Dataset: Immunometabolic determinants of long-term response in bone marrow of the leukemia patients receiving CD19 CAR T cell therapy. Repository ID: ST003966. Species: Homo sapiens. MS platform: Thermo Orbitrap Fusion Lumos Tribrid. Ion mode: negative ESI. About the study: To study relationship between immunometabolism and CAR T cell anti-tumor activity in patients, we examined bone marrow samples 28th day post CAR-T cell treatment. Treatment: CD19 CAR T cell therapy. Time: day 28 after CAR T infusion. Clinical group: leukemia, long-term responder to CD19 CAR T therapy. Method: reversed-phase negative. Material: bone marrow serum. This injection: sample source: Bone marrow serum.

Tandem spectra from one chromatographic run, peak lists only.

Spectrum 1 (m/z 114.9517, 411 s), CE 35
<peaks>
97.931   100
114.951   68
68.995   48
47.002   20
44.998   19
66.999   15
41.003   11
41.998   10
78.057   8
62.034   7
91.869   6
</peaks>

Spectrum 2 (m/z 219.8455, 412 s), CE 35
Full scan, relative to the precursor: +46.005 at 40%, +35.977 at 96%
<peaks>
59.013   100
129.867   57
219.845   34
122.129   23
51.000   21
67.908   20
</peaks>

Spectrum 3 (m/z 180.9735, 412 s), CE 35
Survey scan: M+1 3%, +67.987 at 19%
<peaks>
44.998   100
92.993   42
49.004   27
136.983   19
92.919   13
68.995   11
112.985   5
</peaks>

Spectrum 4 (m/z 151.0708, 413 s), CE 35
<peaks>
88.066   100
106.077   70
86.051   42
151.070   10
44.998   6
</peaks>

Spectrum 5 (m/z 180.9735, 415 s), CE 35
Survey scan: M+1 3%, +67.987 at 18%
<peaks>
44.998   100
92.993   38
49.004   27
92.919   16
136.983   16
68.995   11
112.985   5
</peaks>

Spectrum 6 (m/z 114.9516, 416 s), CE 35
<peaks>
97.931   100
114.951   68
68.995   56
44.998   32
47.002   26
66.999   13
71.014   11
41.998   11
</peaks>

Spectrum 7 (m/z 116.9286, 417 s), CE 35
<peaks>
99.925   100
116.928   55
73.029   6
</peaks>

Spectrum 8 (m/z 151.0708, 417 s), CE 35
<peaks>
88.066   100
106.077   83
86.051   38
151.070   12
44.998   7
</peaks>

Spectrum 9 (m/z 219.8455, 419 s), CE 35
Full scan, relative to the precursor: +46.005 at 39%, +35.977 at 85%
<peaks>
59.013   100
129.867   47
93.909   21
87.894   19
131.097   18
43.038   16
</peaks>

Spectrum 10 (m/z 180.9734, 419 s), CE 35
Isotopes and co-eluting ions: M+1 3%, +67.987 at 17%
<peaks>
44.998   100
92.993   41
49.004   24
136.983   19
92.919   14
68.995   11
90.904   4
</peaks>

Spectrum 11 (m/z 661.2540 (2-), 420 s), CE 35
<peaks>
661.252   100
283.140   28
265.130   21
652.247   20
397.183   12
652.746   9
184.072   8
536.214   7
167.046   6
127.051   4
566.224   4
166.062   4
609.227   3
128.035   3
137.072   3
504.224   3
479.192   3
643.242   2
104.035   2
603.323   2
172.076   2
810.295   2
</peaks>

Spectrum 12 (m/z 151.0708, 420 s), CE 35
<peaks>
88.066   100
106.077   66
86.051   34
151.070   8
</peaks>

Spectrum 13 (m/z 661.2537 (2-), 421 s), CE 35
<peaks>
283.140   100
652.748   84
265.130   70
653.248   39
397.183   38
184.072   33
662.755   28
284.143   28
167.046   22
266.133   20
127.051   18
398.186   17
536.213   17
128.035   15
537.216   15
137.072   14
609.228   12
166.062   12
104.035   9
566.224   9
653.748   8
504.224   8
</peaks>

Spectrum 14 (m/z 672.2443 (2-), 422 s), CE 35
<peaks>
672.242   100
283.140   25
663.237   19
265.130   17
397.183   10
663.737   9
558.195   7
184.072   4
167.046   3
588.206   3
137.072   3
127.051   3
501.174   2
609.226   2
335.096   2
657.237   2
450.123   2
284.144   2
929.290   2
373.115   2
166.062   2
770.274   2
</peaks>

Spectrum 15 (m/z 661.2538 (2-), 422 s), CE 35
<peaks>
662.755   100
653.249   57
283.140   53
265.130   38
653.749   22
284.143   21
184.072   18
397.183   17
266.133   15
663.257   13
167.046   12
398.186   11
127.051   10
537.216   10
128.035   9
137.072   9
536.213   7
166.062   7
285.146   6
538.219   6
104.035   6
567.227   5
</peaks>

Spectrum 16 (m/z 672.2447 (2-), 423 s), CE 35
<peaks>
283.140   100
265.129   73
663.738   59
397.182   42
664.237   36
284.143   29
149.616   28
149.626   27
266.132   20
558.194   18
398.184   17
149.606   17
149.635   16
184.072   16
559.196   15
137.071   15
167.045   13
589.208   11
178.296   10
127.051   9
588.207   9
450.126   9
</peaks>

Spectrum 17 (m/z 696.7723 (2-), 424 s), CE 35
<peaks>
696.770   100
283.140   30
687.765   20
265.130   20
607.251   15
688.266   15
397.183   13
184.072   6
637.262   5
167.046   5
331.141   4
127.051   4
608.254   4
137.072   4
609.226   3
128.035   3
284.143   3
313.130   2
672.760   2
678.761   2
496.219   2
550.229   2
</peaks>

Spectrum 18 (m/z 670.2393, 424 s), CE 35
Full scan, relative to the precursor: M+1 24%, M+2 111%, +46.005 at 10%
<peaks>
279.076   100
445.107   48
300.131   17
482.200   8
186.088   6
156.041   6
280.079   6
446.107   6
243.109   5
169.061   5
278.069   5
329.175   4
96.960   4
</peaks>

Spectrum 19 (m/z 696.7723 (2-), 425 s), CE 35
<peaks>
283.140   100
688.266   84
265.130   70
698.274   58
688.766   44
397.183   36
608.254   34
607.251   31
284.144   27
184.072   22
266.133   20
167.046   18
398.186   17
127.051   15
689.267   14
137.072   13
331.141   13
638.264   12
637.261   11
128.035   11
679.261   9
673.260   8
</peaks>

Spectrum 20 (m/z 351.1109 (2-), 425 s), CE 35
<peaks>
279.076   100
213.124   32
445.107   23
126.055   18
351.110   15
130.050   14
280.080   11
278.069   10
96.960   6
257.113   5
236.071   4
446.110   4
</peaks>

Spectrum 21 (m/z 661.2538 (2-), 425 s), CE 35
<peaks>
661.251   100
283.140   35
265.130   22
652.246   20
652.741   17
397.183   12
184.072   11
536.214   9
137.072   6
149.622   6
167.046   5
127.051   5
149.612   4
504.224   4
566.224   4
128.035   4
149.632   4
907.311   3
166.062   3
609.226   3
479.193   3
96.009   3
</peaks>

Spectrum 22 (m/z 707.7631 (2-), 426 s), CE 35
<peaks>
707.761   100
283.140   33
265.130   21
698.757   18
699.257   17
397.183   14
629.233   11
297.085   4
137.072   4
184.072   4
167.046   3
444.153   3
572.212   3
659.244   3
630.235   3
607.252   3
284.144   3
127.051   3
609.227   3
873.300   2
903.311   2
1000.329   2
</peaks>

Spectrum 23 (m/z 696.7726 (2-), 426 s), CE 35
<peaks>
698.274   100
688.768   64
283.140   53
265.130   37
689.267   26
698.775   23
284.143   22
397.183   19
608.254   18
266.133   15
607.251   13
184.072   13
398.186   12
609.256   11
167.046   10
127.051   9
137.072   8
638.264   8
128.035   7
689.768   7
331.141   7
679.763   7
</peaks>

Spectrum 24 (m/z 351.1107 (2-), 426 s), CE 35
<peaks>
279.076   100
213.123   32
445.106   21
280.079   19
126.055   18
130.050   14
351.110   13
278.069   10
96.960   6
446.110   6
257.113   5
214.127   4
</peaks>

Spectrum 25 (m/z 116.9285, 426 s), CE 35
<peaks>
99.925   100
116.928   53
73.029   5
</peaks>

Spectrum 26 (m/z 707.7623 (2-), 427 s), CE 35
<peaks>
283.140   100
699.257   75
709.263   70
265.130   62
699.757   42
397.183   34
284.143   24
629.233   22
630.235   20
398.186   15
266.133   15
700.258   15
137.072   13
184.072   12
167.046   12
297.085   11
127.051   10
444.153   7
96.009   7
693.257   7
904.314   7
660.246   6
</peaks>

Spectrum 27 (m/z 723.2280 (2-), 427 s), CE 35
<peaks>
723.226   100
283.140   25
265.130   16
714.221   10
714.721   10
701.230   8
397.183   8
701.731   7
644.201   4
167.046   3
127.051   3
184.072   3
178.301   3
178.291   3
661.170   3
137.072   3
644.703   3
434.076   2
643.698   2
478.209   2
309.157   2
284.144   2
</peaks>

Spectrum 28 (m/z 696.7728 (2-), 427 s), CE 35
<peaks>
698.273   100
178.296   25
698.776   21
689.268   19
283.140   14
265.129   11
699.278   8
284.143   8
397.184   6
608.252   6
689.772   5
609.258   4
285.144   4
266.134   4
</peaks>

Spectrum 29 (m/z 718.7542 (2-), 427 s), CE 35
<peaks>
718.752   100
283.140   55
265.130   35
700.719   24
701.220   23
397.183   23
709.728   14
710.231   12
691.714   9
692.214   9
708.750   8
709.246   8
137.072   7
127.051   5
284.144   5
629.233   4
673.255   4
178.292   4
184.072   4
167.046   4
398.186   4
700.222   4
</peaks>

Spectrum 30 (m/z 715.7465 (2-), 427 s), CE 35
<peaks>
715.744   100
283.140   33
265.129   23
697.272   15
397.182   12
645.198   11
707.240   9
178.301   8
706.742   8
696.771   7
178.291   6
137.071   5
607.251   5
266.133   4
697.775   4
701.239   4
889.266   3
184.072   3
986.289   3
127.051   3
331.141   3
167.045   3
</peaks>

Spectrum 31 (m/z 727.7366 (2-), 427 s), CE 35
<peaks>
283.140   100
700.719   91
701.220   82
265.130   70
709.724   65
710.224   62
397.183   42
692.214   38
691.713   25
149.623   21
727.738   20
700.221   17
149.613   17
137.072   16
149.633   12
284.144   11
167.046   11
149.604   10
719.227   9
712.231   9
792.210   8
718.731   8
</peaks>

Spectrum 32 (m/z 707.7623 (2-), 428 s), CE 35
<peaks>
283.140   100
699.755   88
265.129   70
178.295   60
709.760   50
284.143   40
630.234   28
397.182   28
700.253   26
266.133   23
629.232   17
127.051   14
137.071   11
631.240   11
700.755   11
398.187   10
335.096   10
297.085   9
572.211   9
608.253   8
285.145   8
96.009   7
</peaks>

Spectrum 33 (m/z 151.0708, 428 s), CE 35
<peaks>
88.067   100
106.077   63
86.051   33
151.070   13
</peaks>

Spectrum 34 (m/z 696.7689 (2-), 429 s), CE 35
<peaks>
283.140   100
696.770   88
688.259   69
265.130   64
688.760   49
607.251   36
397.183   21
637.262   21
687.765   17
167.046   16
184.072   15
127.051   14
137.072   14
331.140   11
380.156   10
679.254   10
608.253   10
284.144   10
128.035   9
96.009   9
978.345   7
679.754   7
</peaks>

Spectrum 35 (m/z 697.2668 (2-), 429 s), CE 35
<peaks>
283.140   100
688.759   99
265.130   72
698.767   46
689.260   45
284.143   31
608.254   25
607.251   24
266.133   21
127.051   17
679.754   16
689.761   16
137.072   15
167.046   15
184.072   15
397.183   13
638.264   13
128.035   12
380.156   11
96.009   11
637.261   10
979.347   10
</peaks>

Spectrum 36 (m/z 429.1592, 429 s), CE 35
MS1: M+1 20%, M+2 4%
<peaks>
96.960   100
</peaks>

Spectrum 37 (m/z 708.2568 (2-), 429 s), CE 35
<peaks>
708.254   100
283.140   46
265.130   28
699.248   26
699.749   23
629.231   13
397.183   8
698.756   6
149.619   6
137.072   6
380.156   5
167.046   4
149.629   4
297.085   4
127.051   4
284.143   4
607.249   4
630.232   4
149.609   4
572.211   4
444.152   4
96.009   4
</peaks>

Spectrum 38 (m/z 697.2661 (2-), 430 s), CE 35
<peaks>
697.265   100
283.140   47
688.259   31
265.130   28
688.760   23
607.251   16
397.183   9
637.262   9
687.766   7
184.072   7
167.046   6
380.156   6
127.051   5
331.141   5
137.072   5
128.035   5
608.254   4
679.254   4
284.143   4
96.009   4
978.345   4
178.297   3
</peaks>

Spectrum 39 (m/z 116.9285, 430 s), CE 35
<peaks>
99.925   100
116.928   56
73.029   6
</peaks>

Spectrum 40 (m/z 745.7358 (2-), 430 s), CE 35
<peaks>
745.734   100
279.076   25
445.107   16
246.991   13
556.205   7
167.034   6
597.263   5
521.184   5
280.080   4
96.960   3
446.111   3
521.687   3
556.706   3
631.221   3
300.131   3
872.309   3
390.129   3
320.088   2
302.078   2
631.724   2
426.198   2
706.259   2
</peaks>

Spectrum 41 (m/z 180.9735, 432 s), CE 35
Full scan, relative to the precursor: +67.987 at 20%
<peaks>
44.998   100
92.993   49
49.004   26
136.983   20
68.995   18
92.919   13
112.985   4
</peaks>

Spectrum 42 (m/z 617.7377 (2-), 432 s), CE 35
<peaks>
617.735   100
283.140   48
265.130   35
609.231   26
608.731   26
397.183   19
479.192   19
184.072   11
127.051   10
164.071   9
128.035   8
167.046   7
137.072   7
608.235   6
166.062   5
284.143   5
480.195   5
723.261   5
820.276   4
266.133   4
609.730   4
238.083   3
</peaks>

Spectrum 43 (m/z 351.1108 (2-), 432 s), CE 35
<peaks>
279.076   100
213.124   27
126.055   14
445.106   13
130.050   13
351.109   12
280.079   11
278.069   9
268.095   9
149.625   6
149.615   5
257.113   5
96.960   4
</peaks>

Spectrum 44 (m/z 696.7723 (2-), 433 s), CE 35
<peaks>
696.770   100
283.140   49
265.130   37
688.260   33
607.251   22
687.764   22
397.183   17
178.296   11
637.261   9
184.072   8
167.046   7
127.051   6
331.140   6
137.072   6
128.035   5
679.256   5
313.131   4
608.254   4
96.009   4
380.155   4
550.227   3
194.092   3
</peaks>

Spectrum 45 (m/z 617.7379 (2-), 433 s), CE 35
<peaks>
283.140   100
609.232   97
265.130   72
609.732   39
397.183   37
479.192   32
284.143   30
480.195   27
184.072   25
127.051   25
266.133   22
164.071   20
128.035   19
398.186   17
167.046   16
137.072   14
619.239   14
610.231   13
166.062   12
821.280   10
724.264   10
608.235   8
</peaks>

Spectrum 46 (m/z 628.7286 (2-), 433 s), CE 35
<peaks>
628.727   100
283.140   30
265.130   23
619.722   22
501.174   16
397.183   10
745.243   7
620.221   5
842.259   5
137.072   4
444.154   4
127.051   4
184.072   4
167.046   3
648.226   3
519.185   2
206.054   2
609.227   2
728.217   2
113.035   2
149.623   2
278.075   2
</peaks>

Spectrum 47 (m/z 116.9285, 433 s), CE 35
<peaks>
99.925   100
116.928   60
73.029   5
</peaks>

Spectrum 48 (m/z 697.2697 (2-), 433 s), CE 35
<peaks>
697.268   100
283.140   51
265.130   35
688.261   32
688.760   22
607.251   19
687.764   18
397.183   13
184.072   10
637.261   9
149.620   8
167.046   8
149.630   6
137.071   6
331.140   5
284.143   5
127.051   5
149.610   5
380.156   5
128.035   5
608.254   5
96.009   4
</peaks>

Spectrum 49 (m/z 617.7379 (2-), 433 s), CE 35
<peaks>
619.239   100
609.733   71
283.140   52
265.130   45
610.232   32
284.143   24
266.133   20
397.183   18
480.195   17
184.072   16
164.071   15
127.051   15
398.186   14
479.191   13
481.198   11
137.071   11
128.035   11
178.300   10
167.046   10
609.235   9
166.062   8
619.739   7
</peaks>

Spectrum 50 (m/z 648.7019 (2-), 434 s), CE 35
<peaks>
630.689   100
648.699   88
283.140   85
621.683   80
639.694   67
265.130   62
397.183   36
631.189   29
523.109   29
178.295   26
622.184   23
635.129   21
640.195   20
846.181   18
634.139   17
479.191   16
127.051   16
630.191   15
137.071   12
653.136   11
184.072   10
639.196   10
</peaks>

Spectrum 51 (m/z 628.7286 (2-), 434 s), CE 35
<peaks>
283.140   100
265.130   77
620.223   69
620.723   43
397.183   36
501.174   36
284.143   31
502.177   28
266.133   23
746.246   19
178.296   19
398.186   15
127.051   15
631.219   14
745.244   13
184.072   13
137.071   12
843.261   12
167.046   9
445.156   9
621.221   9
444.152   8
</peaks>

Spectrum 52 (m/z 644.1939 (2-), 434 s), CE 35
<peaks>
644.192   100
622.196   25
283.140   22
265.129   15
149.620   15
149.610   11
149.630   10
622.697   7
397.182   7
635.687   7
149.640   6
635.188   6
149.601   6
184.072   5
548.160   5
127.051   4
613.188   4
178.300   4
149.592   4
149.657   4
167.045   4
149.648   3
</peaks>

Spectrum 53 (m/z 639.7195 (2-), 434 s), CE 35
<peaks>
639.717   100
283.140   29
178.299   22
501.173   17
265.129   17
397.183   11
630.711   6
523.157   6
629.714   5
767.225   5
652.198   5
479.192   5
631.211   5
305.124   4
137.071   4
178.289   4
127.051   4
534.191   4
463.160   3
670.207   3
444.154   3
1255.668   3
</peaks>

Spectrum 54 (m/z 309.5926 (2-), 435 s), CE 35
<peaks>
236.071   100
309.592   69
222.049   60
287.596   57
96.960   37
117.034   33
300.586   24
204.989   22
235.063   17
226.577   16
288.098   14
279.076   13
162.531   12
237.074   12
178.292   11
291.581   10
178.302   10
222.551   9
301.088   9
139.035   9
220.975   9
307.108   9
</peaks>

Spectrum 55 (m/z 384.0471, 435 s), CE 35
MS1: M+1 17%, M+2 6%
<peaks>
305.061   100
320.084   87
112.985   66
183.037   35
288.058   30
197.873   19
136.910   19
169.878   17
215.883   16
182.029   14
320.065   12
163.031   12
256.052   11
243.878   10
151.040   10
115.029   9
144.976   9
116.928   9
156.885   9
112.096   8
117.861   7
96.930   7
</peaks>

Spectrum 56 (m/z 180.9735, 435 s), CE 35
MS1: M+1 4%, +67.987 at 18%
<peaks>
44.998   100
92.993   43
49.004   26
68.995   18
136.983   17
92.919   13
112.985   6
</peaks>

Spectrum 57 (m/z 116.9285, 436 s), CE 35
<peaks>
99.925   100
116.928   55
73.029   5
</peaks>

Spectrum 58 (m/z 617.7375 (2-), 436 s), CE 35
<peaks>
617.736   100
283.140   73
609.226   53
265.130   51
479.192   28
608.731   23
397.183   21
184.072   15
127.051   13
609.725   12
164.071   12
167.046   10
137.072   10
820.277   10
608.235   10
279.077   10
128.035   10
178.296   9
380.156   8
723.261   7
166.062   6
480.195   6
</peaks>

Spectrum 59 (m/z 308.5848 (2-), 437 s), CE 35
<peaks>
279.076   100
98.061   53
172.061   42
278.068   15
236.071   11
445.106   11
71.050   10
280.079   9
96.960   8
251.081   5
261.066   5
222.049   5
96.045   4
</peaks>

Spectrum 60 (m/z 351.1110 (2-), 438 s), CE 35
<peaks>
279.076   100
213.123   25
268.095   14
126.055   12
280.080   12
130.050   10
278.068   9
445.107   9
351.109   9
257.113   4
</peaks>

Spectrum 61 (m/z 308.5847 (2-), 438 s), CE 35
<peaks>
279.076   100
98.061   51
172.061   43
280.079   16
278.068   13
236.071   12
445.106   10
71.050   10
96.960   9
220.975   8
204.989   7
264.964   6
96.045   5
222.049   5
261.066   5
251.081   4
</peaks>

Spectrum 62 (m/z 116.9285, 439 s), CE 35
<peaks>
99.925   100
116.928   59
73.029   6
</peaks>

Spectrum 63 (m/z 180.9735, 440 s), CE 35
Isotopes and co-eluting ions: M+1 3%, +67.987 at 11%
<peaks>
44.998   100
92.993   46
49.004   25
136.983   21
68.995   15
92.919   10
112.985   9
104.995   5
66.999   5
</peaks>
